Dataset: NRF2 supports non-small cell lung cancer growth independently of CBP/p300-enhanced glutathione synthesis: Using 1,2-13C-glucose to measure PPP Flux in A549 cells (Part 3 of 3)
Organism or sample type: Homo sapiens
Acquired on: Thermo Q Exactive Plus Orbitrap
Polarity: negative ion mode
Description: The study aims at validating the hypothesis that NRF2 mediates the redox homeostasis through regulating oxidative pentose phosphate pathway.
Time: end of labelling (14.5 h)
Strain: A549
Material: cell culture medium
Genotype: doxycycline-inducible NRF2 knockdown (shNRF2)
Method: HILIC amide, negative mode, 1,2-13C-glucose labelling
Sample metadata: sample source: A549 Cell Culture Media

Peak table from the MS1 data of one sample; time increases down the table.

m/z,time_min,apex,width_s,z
132.922,3.99,5.9e5,47,-
125.899,3.99,1.4e5,4,-
140.962,3.99,1.2e5,6,-
365.390,3.99,9.9e4,8,-
118.926,3.99,5.8e5,6,-
99.925,3.99,2.3e5,5,-
82.029,3.99,2.1e5,53,-
274.881,3.99,1.9e5,28,-
463.013,3.99,1.3e5,9,-
270.889,3.99,1.0e5,5,-
327.063,4.00,5.3e5,6,1
381.009,4.00,3.2e5,9,-
169.877,4.00,2.4e5,6,-
456.996,4.00,1.5e5,6,-
366.548,4.00,8.8e4,7,-
114.933,4.00,1.1e6,14,-
98.971,4.01,2.2e5,9,-
310.902,4.01,2.0e5,12,-
248.846,4.02,1.2e5,6,-
365.055,4.02,2.3e5,7,-
76.969,4.03,8.4e4,2,-
106.040,4.04,2.7e5,2,-
116.969,4.04,1.3e5,5,-
150.058,4.04,9.7e4,2,-
94.979,4.04,7.2e5,2,-
96.975,4.04,5.3e5,18,-
147.029,4.04,1.0e5,6,-
232.979,4.05,9.7e5,43,-
257.015,4.05,1.6e5,25,-
249.100,4.05,1.2e5,3,-
141.070,4.05,1.1e5,3,-
134.046,4.05,8.3e5,2,-
178.983,4.05,8.9e4,3,-
146.045,4.06,1.2e6,3,1
233.978,4.06,1.3e5,24,1
149.055,4.06,1.2e5,5,-
102.055,4.06,1.1e5,3,-
116.933,4.06,2.5e5,2,-
193.035,4.06,1.3e5,6,-
151.062,4.07,4.0e5,6,-
118.050,4.07,2.3e5,7,-
125.899,4.07,1.5e5,6,-
94.979,4.07,6.0e5,1,-
142.974,4.07,4.9e5,3,-
342.567,4.07,4.3e5,7,-
314.980,4.07,2.9e5,4,-
162.939,4.07,2.6e5,3,-
412.957,4.07,9.4e4,3,-
196.994,4.07,1.3e6,41,-
106.040,4.07,3.6e5,1,-
74.023,4.07,1.3e5,5,-
248.847,4.07,1.1e5,7,-
238.994,4.08,1.1e5,4,-
129.018,4.08,8.4e4,19,-
217.011,4.08,1.3e5,2,-
396.983,4.08,1.3e5,6,-
270.935,4.08,8.7e4,4,-
134.046,4.09,7.7e5,6,-
118.926,4.09,4.0e5,1,-
423.589,4.10,2.4e5,5,-
198.990,4.10,1.2e5,20,-
371.570,4.10,1.5e5,5,2
277.713,4.10,9.0e4,6,-
343.069,4.11,1.6e5,7,2
320.997,4.11,9.2e4,7,-
145.061,4.11,5.5e5,5,-
106.040,4.11,4.0e5,2,-
173.957,4.12,6.7e5,42,-
409.591,4.12,2.6e5,4,2
417.073,4.12,2.2e5,21,-
197.993,4.12,1.6e5,24,-
60.001,4.12,1.4e5,5,-
116.886,4.12,1.3e5,5,-
154.994,4.12,8.6e4,3,-
367.541,4.12,1.3e5,3,-
118.926,4.12,5.2e5,2,-
248.984,4.12,1.1e5,2,-
169.877,4.13,2.2e5,7,-
125.899,4.13,1.4e5,3,-
401.078,4.13,1.4e5,3,-
132.922,4.13,6.4e5,12,-
99.924,4.13,2.3e5,5,-
456.996,4.13,1.4e5,6,-
424.091,4.13,1.4e5,5,-
248.987,4.13,1.4e5,6,-
370.869,4.13,8.4e4,9,-
290.894,4.13,8.1e4,9,-
141.070,4.14,1.0e5,5,-
370.403,4.14,1.1e5,2,-
130.991,4.14,1.1e5,8,-
116.923,4.15,1.5e5,4,-
116.887,4.15,1.5e5,2,-
141.010,4.15,1.1e5,13,-
273.891,4.15,1.0e5,8,-
140.963,4.15,1.0e5,2,-
106.040,4.15,6.2e5,2,-
154.946,4.16,9.0e5,36,-
118.926,4.16,6.0e5,4,-
237.030,4.16,4.4e5,8,-
222.366,4.16,1.2e5,5,-
367.040,4.16,2.2e5,7,-
134.046,4.17,7.2e5,1,-
208.934,4.17,5.8e5,9,-
237.364,4.17,2.5e5,5,3
210.931,4.17,2.3e5,9,-
132.029,4.17,1.6e5,5,-
116.968,4.17,1.6e5,5,-
249.100,4.17,1.1e5,5,-
224.877,4.18,1.3e5,22,-
334.054,4.18,9.8e4,8,2
154.946,4.18,8.4e5,6,-
99.925,4.18,2.3e5,6,-
104.034,4.18,1.3e5,5,-
116.923,4.19,1.3e5,4,-
246.936,4.19,8.8e4,6,-
161.913,4.19,8.1e4,7,-
215.032,4.19,2.9e5,2,-
278.981,4.19,2.4e5,2,-
166.983,4.19,1.7e5,17,-
125.899,4.19,1.6e5,6,-
116.886,4.19,1.5e5,3,-
248.987,4.19,1.3e5,6,-
242.052,4.19,8.8e4,2,-
239.077,4.20,1.3e6,3,1
179.055,4.20,1.1e6,3,1
94.979,4.20,7.6e5,8,-
137.939,4.20,3.6e5,36,-
286.912,4.20,1.3e5,9,-
248.960,4.20,1.3e5,5,-
248.847,4.20,1.1e5,5,-
169.877,4.20,2.2e5,3,-
116.923,4.20,1.5e5,5,-
217.029,4.20,9.2e4,2,-
196.076,4.20,8.0e4,3,-
131.045,4.20,3.6e5,6,-
116.933,4.20,3.1e5,15,-
161.893,4.20,2.5e5,5,-
318.848,4.20,1.3e5,4,-
315.849,4.20,9.3e4,3,-
237.871,4.21,8.3e5,4,-
274.880,4.21,1.7e5,9,-
143.915,4.21,1.5e5,10,-
135.944,4.21,9.0e5,24,-
234.872,4.21,7.7e5,5,-
96.959,4.21,6.7e5,1,-
242.873,4.21,5.2e5,4,-
273.883,4.21,4.5e5,9,-
160.892,4.21,4.2e5,4,-
159.893,4.21,4.1e5,5,-
196.902,4.21,3.6e5,10,-
164.895,4.21,2.6e5,5,-
158.892,4.21,2.4e5,5,-
228.370,4.21,2.3e5,4,3
213.482,4.21,1.7e5,3,2
174.933,4.21,1.4e5,45,-
119.528,4.21,1.2e5,4,-
284.920,4.21,8.2e4,6,-
238.870,4.22,9.0e5,4,-
163.519,4.22,7.3e5,4,-
284.057,4.22,6.7e5,4,1
162.893,4.22,6.3e5,4,-
239.871,4.22,4.7e5,4,-
156.894,4.22,4.1e5,5,-
134.894,4.22,3.6e5,9,-
141.524,4.22,3.4e5,4,-
350.861,4.22,3.1e5,8,-
116.968,4.22,1.5e5,4,-
270.889,4.22,1.3e5,6,-
249.100,4.22,1.2e5,5,-
240.871,4.22,1.4e6,4,-
118.926,4.22,5.3e5,2,-
236.870,4.22,4.8e5,4,-
343.561,4.22,4.3e5,4,2
370.730,4.22,3.3e5,4,-
169.877,4.22,2.1e5,4,-
240.067,4.22,2.1e5,5,-
210.900,4.22,1.3e5,8,-
316.847,4.22,9.0e4,4,-
154.995,4.22,8.5e4,2,-
189.040,4.23,1.0e6,2,1
136.891,4.23,1.1e5,8,-
116.924,4.23,9.4e4,1,-
118.926,4.24,4.9e5,1,-
371.065,4.24,2.3e5,3,3
116.888,4.24,1.1e5,2,-
424.081,4.24,1.2e6,2,2
410.083,4.24,7.0e5,2,2
209.009,4.24,2.8e5,2,-
276.931,4.24,1.4e5,3,-
164.020,4.24,1.3e5,4,-
194.927,4.24,1.3e5,2,-
116.923,4.24,1.2e5,4,-
364.070,4.24,1.0e5,2,-
142.025,4.24,1.0e5,2,-
372.062,4.24,1.3e6,2,2
282.385,4.24,3.7e5,2,3
254.949,4.24,1.3e5,2,-
418.080,4.24,9.2e4,4,-
343.059,4.25,8.8e5,4,-
435.072,4.25,3.1e5,2,2
354.050,4.25,2.3e5,2,2
421.075,4.25,1.6e5,2,2
260.873,4.25,1.3e5,2,-
216.909,4.25,1.1e5,1,-
383.053,4.25,4.9e5,2,2
289.712,4.25,2.9e5,1,3
98.955,4.25,2.7e5,3,-
109.040,4.25,2.3e5,2,-
410.050,4.25,2.3e5,1,-
350.028,4.25,1.6e5,2,-
378.058,4.25,1.4e5,4,3
118.941,4.25,1.3e5,2,-
200.944,4.26,5.8e5,3,-
114.935,4.26,5.4e5,9,-
101.980,4.26,1.4e5,1,-
178.962,4.26,4.6e5,2,-
282.948,4.26,4.4e5,3,-
157.970,4.26,8.7e4,1,-
134.046,4.27,8.1e5,4,-
141.069,4.27,5.4e5,3,-
364.951,4.27,2.0e5,3,-
446.955,4.27,1.5e5,3,-
125.899,4.27,1.3e5,4,-
82.002,4.27,9.1e4,1,-
248.845,4.27,8.8e4,5,-
119.946,4.27,8.2e4,2,-
528.957,4.27,8.2e4,2,-
140.962,4.28,1.3e6,2,-
339.327,4.28,8.9e4,2,-
106.040,4.28,1.2e6,1,-
109.040,4.28,2.3e5,1,-
193.921,4.28,8.6e4,4,-
165.022,4.29,2.1e5,4,-
492.991,4.29,1.5e5,3,-
627.019,4.29,1.5e5,3,-
656.997,4.29,1.3e5,3,-
351.112,4.29,1.0e5,2,-
132.928,4.29,9.5e4,2,-
295.085,4.29,8.9e4,2,-
139.806,4.29,8.2e4,2,-
128.003,4.29,4.4e5,4,-
263.013,4.29,2.3e5,3,-
109.985,4.29,1.7e5,3,-
283.028,4.29,1.5e5,3,-
206.004,4.29,1.4e5,2,-
268.130,4.29,1.1e5,2,-
410.988,4.29,1.0e5,3,-
142.242,4.29,8.1e4,4,-
455.014,4.30,1.2e6,2,1
633.036,4.30,7.0e5,2,1
537.017,4.30,6.2e5,2,-
358.995,4.30,2.7e5,2,-
715.039,4.30,2.5e5,2,-
276.992,4.30,2.4e5,2,-
619.020,4.30,2.0e5,2,-
345.016,4.30,1.9e5,2,-
427.019,4.30,1.7e5,3,-
440.998,4.30,1.4e5,2,-
574.993,4.30,1.4e5,2,-
225.994,4.30,1.4e5,2,-
390.001,4.30,1.4e5,2,-
155.031,4.30,1.2e5,4,-
307.998,4.30,1.1e5,2,-
289.049,4.30,8.9e4,3,-
215.014,4.30,6.7e5,4,-
112.984,4.30,4.4e5,3,-
197.048,4.30,1.2e5,3,-
171.027,4.30,1.1e5,3,-
366.993,4.30,8.7e4,5,-
99.005,4.31,1.2e6,6,-
265.075,4.31,9.0e5,3,-
249.025,4.31,4.4e5,3,-
154.993,4.31,3.8e5,4,-
147.946,4.31,3.5e5,5,-
120.015,4.31,3.2e5,3,-
327.057,4.31,2.8e5,2,-
197.092,4.31,2.6e5,2,-
222.030,4.31,2.3e5,1,-
137.026,4.31,2.0e5,2,-
149.944,4.31,1.9e5,3,-
130.930,4.31,1.8e5,2,-
422.149,4.31,1.6e5,2,-
117.000,4.31,1.4e5,3,-
129.005,4.31,1.3e5,3,-
103.955,4.31,1.3e5,6,-
127.995,4.31,1.2e5,4,-
323.044,4.31,1.2e5,2,-
142.995,4.31,1.2e5,6,-
336.964,4.31,9.4e4,4,-
207.046,4.31,9.3e4,5,-
181.009,4.31,7.6e5,4,-
294.982,4.31,2.3e5,4,-
145.050,4.31,2.0e5,6,-
239.201,4.31,9.4e4,7,-
320.997,4.31,8.9e4,4,-
381.009,4.31,1.2e6,4,1
463.013,4.31,7.6e5,3,1
129.975,4.31,6.1e5,3,-
112.984,4.31,3.1e5,2,-
217.011,4.31,3.1e5,5,-
545.016,4.31,2.9e5,3,-
82.002,4.31,2.1e5,3,-
249.099,4.31,1.4e5,5,-
509.022,4.31,1.2e5,4,-
191.921,4.31,1.1e5,4,-
94.029,4.31,9.9e4,5,-
122.021,4.32,1.6e5,3,-
199.133,4.32,1.2e5,48,-
95.979,4.32,9.6e4,10,-
110.035,4.32,9.1e4,2,-
109.040,4.32,3.8e5,1,-
169.876,4.32,1.3e5,2,-
105.045,4.32,9.5e4,1,-
125.899,4.33,1.4e5,1,-
119.946,4.33,1.1e5,4,-
112.998,4.33,9.9e4,1,-
421.075,4.34,3.8e5,3,2
116.933,4.34,3.5e5,2,-
435.072,4.34,2.6e5,1,2
101.980,4.34,2.3e5,1,-
289.712,4.34,2.2e5,1,3
383.053,4.34,1.3e5,2,-
280.380,4.34,1.3e5,1,-
212.979,4.34,1.1e6,28,-
117.018,4.34,3.1e5,4,-
96.975,4.34,3.1e5,10,-
364.572,4.34,2.7e5,3,-
169.877,4.34,2.0e5,2,-
354.050,4.34,1.7e5,4,2
248.960,4.34,1.4e5,6,-
116.923,4.34,1.1e5,1,-
375.061,4.34,1.1e5,1,-
116.968,4.34,1.0e5,2,-
163.519,4.34,9.8e4,3,-
378.058,4.34,9.5e4,3,-
425.084,4.35,1.3e5,2,-
223.038,4.35,9.5e4,4,-
159.893,4.35,8.4e4,5,-
282.719,4.35,1.6e5,3,-
156.894,4.35,1.0e5,8,-
94.979,4.36,8.1e5,10,-
72.992,4.36,1.7e5,5,-
125.899,4.36,1.4e5,1,-
273.053,4.36,8.6e4,6,-
410.083,4.36,1.4e6,4,2
424.081,4.36,8.2e5,4,2
343.059,4.36,7.6e5,4,1
364.070,4.36,7.2e5,3,1
116.886,4.36,1.5e5,2,-
248.986,4.36,1.3e5,3,-
248.847,4.36,1.2e5,4,-
60.001,4.36,1.6e5,5,-
238.870,4.36,1.6e5,10,-
133.923,4.36,1.0e5,6,-
106.040,4.37,7.1e5,1,-
234.872,4.37,1.5e5,11,-
281.249,4.37,8.7e4,8,-
372.062,4.37,3.4e5,5,2
240.871,4.37,2.2e5,12,-
237.871,4.37,1.6e5,6,-
125.899,4.37,1.5e5,1,-
239.871,4.37,1.4e5,2,-
362.071,4.37,1.1e5,4,-
99.924,4.38,2.2e5,3,-
143.915,4.38,1.6e5,3,-
116.923,4.38,1.4e5,3,-
357.052,4.38,9.9e4,5,-
242.873,4.38,9.5e4,11,-
352.858,4.38,8.2e4,2,-
419.089,4.38,3.2e5,4,-
343.561,4.38,3.2e5,4,-
418.081,4.38,1.0e5,3,-
337.906,4.39,4.3e5,93,-
141.070,4.39,1.8e5,5,-
249.099,4.39,1.2e5,5,-
125.899,4.39,1.2e5,2,-
114.019,4.39,1.1e5,16,-
447.084,4.39,9.4e4,5,-
116.968,4.39,1.5e5,4,-
161.045,4.39,9.4e4,4,-
142.517,4.40,1.0e6,1,-
106.040,4.40,7.2e5,1,-
109.039,4.40,1.8e5,2,-
217.011,4.41,1.6e5,1,-
248.987,4.41,1.3e5,3,-
236.870,4.41,1.1e5,8,-
137.026,4.41,1.0e5,6,-
135.970,4.41,3.0e5,36,-
339.904,4.41,2.1e5,16,-
283.538,4.41,1.7e5,2,-
125.899,4.41,1.4e5,2,-
283.789,4.41,8.8e4,2,-
153.007,4.42,2.3e5,3,2
285.041,4.43,1.2e6,5,1
351.012,4.43,1.1e6,5,1
175.002,4.43,7.5e5,5,-
241.051,4.43,6.1e5,5,-
206.500,4.43,1.9e5,3,-
116.923,4.43,1.4e5,5,-
379.055,4.43,1.4e5,6,-
